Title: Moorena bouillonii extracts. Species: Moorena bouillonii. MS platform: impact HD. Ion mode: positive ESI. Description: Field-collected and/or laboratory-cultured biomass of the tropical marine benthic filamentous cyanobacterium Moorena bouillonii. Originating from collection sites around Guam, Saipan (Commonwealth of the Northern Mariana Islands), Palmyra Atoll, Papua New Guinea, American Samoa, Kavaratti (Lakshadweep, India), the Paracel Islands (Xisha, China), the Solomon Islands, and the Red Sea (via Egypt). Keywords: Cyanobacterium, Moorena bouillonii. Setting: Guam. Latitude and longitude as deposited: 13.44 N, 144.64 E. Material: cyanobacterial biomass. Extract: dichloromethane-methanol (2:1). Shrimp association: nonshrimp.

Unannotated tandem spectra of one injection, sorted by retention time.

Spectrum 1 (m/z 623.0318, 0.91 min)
  393.9636 19
  422.1800 25
  455.9830 15
  475.9905 19
  477.9855 32
  535.2680 23
  540.0041 84
  553.2799 14
  558.0151 29
  623.0318 100

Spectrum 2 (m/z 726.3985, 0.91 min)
  100.0829 46
  101.0858 4
  144.0791 10
  216.0850 100
  217.0884 17
  218.1222 5
  244.1178 11
  405.2343 10
  726.3979 52

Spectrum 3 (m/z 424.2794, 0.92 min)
  112.0849 13
  135.0555 25
  175.0914 100
  176.0951 17
  185.1132 13
  307.1584 17
  307.1938 16
  309.2097 31
  342.1983 25
  424.2798 83

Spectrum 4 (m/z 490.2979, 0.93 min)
  114.1006 44
  176.1078 100
  177.1115 11
  490.2977 67

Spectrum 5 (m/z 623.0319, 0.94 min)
  393.9653 20
  413.9712 12
  415.9677 12
  455.9827 15
  475.9898 18
  477.9856 31
  540.0048 82
  541.0071 10
  558.0156 27
  623.0319 100

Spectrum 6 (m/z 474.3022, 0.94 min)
  114.1005 100
  115.1037 9
  160.1116 9
  474.3024 33

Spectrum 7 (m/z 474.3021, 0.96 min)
  100.0826 16
  114.1005 100
  115.1045 8
  160.1116 9
  474.3022 37

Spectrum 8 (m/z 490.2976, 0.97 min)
  114.1003 47
  115.1041 5
  162.0699 5
  176.1079 100
  177.1109 10
  490.2975 71

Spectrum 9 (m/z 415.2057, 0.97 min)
  107.0581 13
  117.0435 6
  119.0589 100
  120.0624 12
  135.0554 20
  137.0713 7
  185.1132 7
  277.1832 6
  295.1946 7
  395.2889 6

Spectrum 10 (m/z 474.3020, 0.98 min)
  100.0827 54
  101.0857 4
  114.1003 100
  115.1037 8
  146.0943 4
  160.1109 10
  474.3017 49

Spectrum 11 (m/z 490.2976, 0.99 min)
  114.1003 47
  115.1036 5
  162.0695 7
  176.1075 100
  177.1118 11
  490.2982 66

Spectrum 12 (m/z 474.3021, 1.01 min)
  100.0829 100
  101.0867 10
  114.1004 96
  115.1036 10
  146.0940 8
  160.1116 8
  474.3022 62

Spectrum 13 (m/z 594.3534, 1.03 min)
  114.1004 100
  115.1038 8
  131.0239 27
  140.0829 9
  158.0953 56
  168.0809 25
  210.1316 13
  306.1379 30
  307.1412 7
  594.3525 24

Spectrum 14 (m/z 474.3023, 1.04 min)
  100.0828 100
  101.0860 8
  114.1004 9
  146.0945 7
  474.3021 30

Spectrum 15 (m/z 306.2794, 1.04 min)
  83.0538 1
  100.0827 2
  125.0814 9
  131.0238 1
  142.1103 5
  143.1128 1
  207.1683 1
  224.1959 12
  225.2001 2
  306.2795 100

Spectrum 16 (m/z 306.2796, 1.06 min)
  83.0539 2
  100.0832 2
  125.0813 10
  126.0840 1
  131.0236 1
  142.1099 5
  207.1678 1
  224.1961 14
  225.1992 2
  306.2796 100

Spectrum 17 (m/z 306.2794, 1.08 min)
  83.0537 1
  100.0830 2
  125.0813 11
  126.0845 1
  131.0243 1
  142.1102 5
  207.1677 1
  224.1961 13
  225.1989 2
  306.2797 100

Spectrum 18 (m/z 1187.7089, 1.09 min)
  114.1005 14
  158.0957 34
  306.1379 5
  594.3533 100
  595.3567 38
  596.3603 8

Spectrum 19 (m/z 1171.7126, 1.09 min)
  114.1003 17
  158.0956 37
  210.1321 4
  306.1389 7
  594.3534 100
  595.3572 36
  596.3584 8
  600.3408 28

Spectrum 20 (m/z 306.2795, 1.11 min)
  83.0537 2
  100.0828 2
  125.0813 11
  142.1101 5
  179.9741 1
  207.1681 1
  207.9709 1
  224.1960 13
  225.1996 2
  306.2797 100

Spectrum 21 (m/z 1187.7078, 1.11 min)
  114.1006 14
  158.0957 33
  306.1382 5
  594.3538 100
  595.3571 38
  596.3583 8

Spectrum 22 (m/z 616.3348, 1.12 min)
  328.1213 31
  428.1784 52
  429.1840 17
  513.2337 100
  514.2364 34
  540.0020 22
  541.2658 39
  542.2687 14
  555.2811 15
  556.2878 11

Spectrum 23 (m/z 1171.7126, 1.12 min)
  114.1008 14
  158.0957 36
  159.0994 4
  210.1323 4
  306.1388 7
  594.3529 100
  595.3567 42
  596.3600 9
  600.3403 18

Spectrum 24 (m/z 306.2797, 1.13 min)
  83.0536 2
  100.0835 2
  125.0814 10
  142.1100 6
  179.9744 1
  207.1671 1
  207.9688 1
  224.1958 15
  225.1983 2
  306.2795 100

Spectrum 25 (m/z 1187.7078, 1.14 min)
  114.1002 14
  158.0955 37
  306.1395 5
  594.3536 100
  595.3561 40
  596.3582 8

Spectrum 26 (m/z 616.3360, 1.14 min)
  328.1213 25
  329.1260 12
  428.1777 60
  429.1828 16
  513.2328 100
  514.2384 36
  540.0050 20
  541.2643 43
  542.2682 15
  555.2809 12

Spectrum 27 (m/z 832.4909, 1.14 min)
  156.0791 41
  243.1556 12
  397.3017 11
  590.3224 12
  729.4296 11
  747.4387 18
  812.4611 13
  814.4829 18
  830.4752 14
  832.4915 100

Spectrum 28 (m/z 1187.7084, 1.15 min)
  114.1004 16
  158.0957 41
  306.1381 7
  594.3530 100
  595.3564 37
  596.3604 9

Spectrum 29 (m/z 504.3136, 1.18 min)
  114.1003 34
  115.1039 4
  176.1079 100
  177.1108 10
  504.3135 49

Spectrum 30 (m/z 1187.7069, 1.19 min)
  114.1001 11
  158.0955 35
  306.1382 5
  594.3536 100
  595.3564 38
  596.3595 9
